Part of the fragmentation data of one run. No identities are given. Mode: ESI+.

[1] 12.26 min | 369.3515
strong (>30%): 118.0703 135.1151 228.0216 239.2330
medium (5-30%): 41.9758 66.0736 118.1116 131.0832 131.9608 134.0562 135.1530 139.8347 158.9859 159.1232 189.0318 223.7837 248.8091 270.3255 309.9337 323.0734 345.9408

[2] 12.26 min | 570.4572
strong (>30%): 89.0611 177.1048
medium (5-30%): 45.0328 133.0846 140.8964 235.1116 255.8163 262.7452 269.2169 285.1061 307.8808 311.1975 344.8946 353.0334 461.8277
weak (<5%): 44.9828 68.9000 121.9883 276.0551 297.8170 314.3470 334.2886 470.4840

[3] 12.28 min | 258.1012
strong (>30%): 78.0317 93.0602 106.0645
medium (5-30%): 77.0394 94.0763 151.0947 171.0675
weak (<5%): 83.0190 121.1589 211.9676

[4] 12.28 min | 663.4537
strong (>30%): 57.0673 439.2006 551.3287 607.3870 663.4479
medium (5-30%): 109.1317 129.1259 130.1266 149.8436 189.0219 213.2323 257.1506 269.2268 417.2025 439.2473 551.6014 557.7723 604.0737 607.5081 645.1130
weak (<5%): 145.1836 238.0537 265.1703 273.1714 408.7165 566.5156 567.0244 596.9223

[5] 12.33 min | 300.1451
strong (>30%): 93.0584 106.0654
medium (5-30%): 45.0384 57.0706 59.0621 77.0407 89.0623 92.0624 134.9834 180.0305 252.0742 300.1422
weak (<5%): 80.0463 92.9767

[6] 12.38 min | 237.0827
strong (>30%): 116.9661
medium (5-30%): 66.9874 119.8921 194.8284 210.7735

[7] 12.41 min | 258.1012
strong (>30%): 92.0476 93.0569 106.0651
medium (5-30%): 106.0912 121.9059 171.8009
weak (<5%): 75.0286 101.0067 163.0146 192.9614 241.2744 256.1748

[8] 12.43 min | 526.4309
strong (>30%): 45.0347 89.0566
medium (5-30%): 43.0538 75.9712 89.1234 133.0871 239.1557 327.2225 414.8311 423.7017
weak (<5%): 44.9227 210.1813 509.0477

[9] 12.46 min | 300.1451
strong (>30%): 93.0603 106.0622 300.1413
medium (5-30%): 44.0598 45.0365 54.0376 106.0986 106.9625 150.0380 165.0379 182.0652 207.7827 272.1846 282.1343

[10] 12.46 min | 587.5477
strong (>30%): 587.5533
medium (5-30%): 147.8561 200.1185 246.9115 323.9512 582.4557
weak (<5%): 74.0171 124.0078 145.1694 219.1354 230.8977 440.4660 441.8900 451.3863 514.9876 546.1428

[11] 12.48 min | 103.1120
strong (>30%): 75.0997
medium (5-30%): 43.0631 44.7071 59.5257 73.8428 75.1432 75.3588 77.5421 81.1179 86.2886 94.3863

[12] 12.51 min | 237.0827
strong (>30%): 97.0630 116.9694 122.0847 123.0883
medium (5-30%): 43.0538 65.9243 67.0527 69.0242 79.9294 88.9392 140.9377 178.1372 199.8519

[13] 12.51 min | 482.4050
strong (>30%): 89.0600 252.1411
medium (5-30%): 45.0393 59.9977 84.0253 89.0920 127.8431 129.1715 147.0476 186.0735 195.1210 205.8328 321.3645 392.9954 407.3005 413.2206 421.2359 429.2869 469.5189

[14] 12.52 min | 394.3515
strong (>30%): 45.0335 123.0812 133.0822 227.2025
medium (5-30%): 45.0507 89.0557 119.0235 135.0538 135.1200 135.9522 142.9220 161.0949 202.7943 202.9171 206.1208 264.1206 264.1471 279.0602 340.2065 376.7193 377.3585

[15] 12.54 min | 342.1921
strong (>30%): 80.9463 106.0644
medium (5-30%): 45.9587 79.9118 81.9062 83.9093 106.0922 106.8807 108.0757 118.9946 133.9469 137.0011 144.9685 152.1915 180.2285 185.7765 196.9878 233.9785 256.0187 264.7684 300.1422 320.7241 324.2607 337.2586

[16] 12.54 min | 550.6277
strong (>30%): 550.6309
medium (5-30%): 135.1166 136.1136 196.1413 298.3536 533.4712
weak (<5%): 69.0955 85.0924 93.9981 125.0976 253.1089 309.0536 335.4123 340.0796 361.9010 407.8866 439.2019 507.0642 524.3998 545.9808

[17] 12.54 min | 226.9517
strong (>30%): 106.0637
medium (5-30%): 78.0316 106.0995 150.0350

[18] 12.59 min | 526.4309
strong (>30%): 45.0344 89.0603 239.1493 298.8116 327.1981
medium (5-30%): 50.9389 61.9829 119.0957 163.1503 170.9593 188.8267 193.1331 199.9496 202.1021 216.9201 255.7596 282.0744 355.3165 381.2649 401.2833 403.7379 422.9826 426.8778 428.2737 434.8899 487.1881 499.9088 507.5036

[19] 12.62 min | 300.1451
strong (>30%): 77.0376 93.0576 106.0663 108.9771
medium (5-30%): 45.0369 54.0353 95.0867 118.9986 120.0832 121.0087 133.0896 180.0367 196.1745 243.0512
weak (<5%): 93.1316 241.0248

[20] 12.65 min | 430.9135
strong (>30%): 90.9770 158.9617
medium (5-30%): 118.9279 144.9445 201.8988 263.1998 264.1235 318.2700 319.3058 350.1261 372.1459
weak (<5%): 82.9702 91.0220 123.9694

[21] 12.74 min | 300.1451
strong (>30%): 45.0357 80.0444 106.0636 300.1473
medium (5-30%): 45.0574 66.0485 93.0589 235.0426 237.1652 282.1400
weak (<5%): 69.0431 106.1161 110.1416 220.1570 237.2072

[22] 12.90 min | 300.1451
strong (>30%): 93.0563 98.0587 106.0660 300.1426
medium (5-30%): 87.0643 93.0927 180.0353 236.0946 236.1804
weak (<5%): 76.0472 180.1267

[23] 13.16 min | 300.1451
strong (>30%): 106.0645
medium (5-30%): 77.0373 93.0593 150.0328 282.1273 300.1427

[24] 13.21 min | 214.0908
strong (>30%): 54.0391 92.0493 199.0845
medium (5-30%): 98.9059 150.0376 152.0385
weak (<5%): 96.0261 186.0276

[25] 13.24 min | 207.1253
strong (>30%): 41.0376
medium (5-30%): 104.0506 152.0522 165.1087 165.1553
weak (<5%): 123.1394 153.1154

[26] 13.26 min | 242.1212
strong (>30%): 78.0323 106.0599
medium (5-30%): 62.0346 97.0775 97.1147 106.9571 157.8451 195.1703 235.8158
weak (<5%): 116.9598

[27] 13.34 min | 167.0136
strong (>30%): 84.9609
medium (5-30%): 85.0233

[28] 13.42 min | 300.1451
strong (>30%): 59.0631 106.0667 202.2059
medium (5-30%): 67.0440 81.0975 93.0551 93.0765 108.9807 109.0713 118.0379 121.0261 151.0430 210.8970

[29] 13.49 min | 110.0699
strong (>30%): 58.6783 93.2590
medium (5-30%): 42.2481 54.2419 73.6767 88.6903 105.9743

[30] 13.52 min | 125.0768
strong (>30%): 42.0341
medium (5-30%): 55.7926 67.8694 68.2770

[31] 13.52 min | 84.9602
strong (>30%): 50.7755 68.0229
medium (5-30%): 46.7488 47.9828 82.6828

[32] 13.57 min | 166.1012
strong (>30%): 40.9694
medium (5-30%): 50.9555 72.0675 124.0845

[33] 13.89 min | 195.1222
strong (>30%): 79.0549 166.0574
medium (5-30%): 59.2027 66.6031 169.3401 189.6948
weak (<5%): 59.2240 117.7188

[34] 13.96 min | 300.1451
strong (>30%): 106.0664
medium (5-30%): 67.0419 67.0560 73.0372 93.0612 183.0567 191.7749 212.0615 225.0786 236.0938
weak (<5%): 67.0934 102.0032 185.2194 272.2042

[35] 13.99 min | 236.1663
strong (>30%): 103.0522 221.0870
medium (5-30%): 44.0592 53.0770 103.0850 209.1337

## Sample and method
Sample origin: Mus musculus
Preparation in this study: Plasma lipidomics by CSH column LC-QTOF (Agilent 6530B), positive mode, MS/MS of pooled samples.
Sample: material: plasma; health: diabetic; strain: NOD; method: CSH lipidomics, positive mode, MS/MS, Agilent 6530B QTOF
Title: Metabolomics Workbench ST000075 - GNPS - Combined Metabolomics and Lipidomics of Type 1 Diabetes (QTOF)
Tags: Metabolomics Workbench, ST000075, biomarker study
Accession: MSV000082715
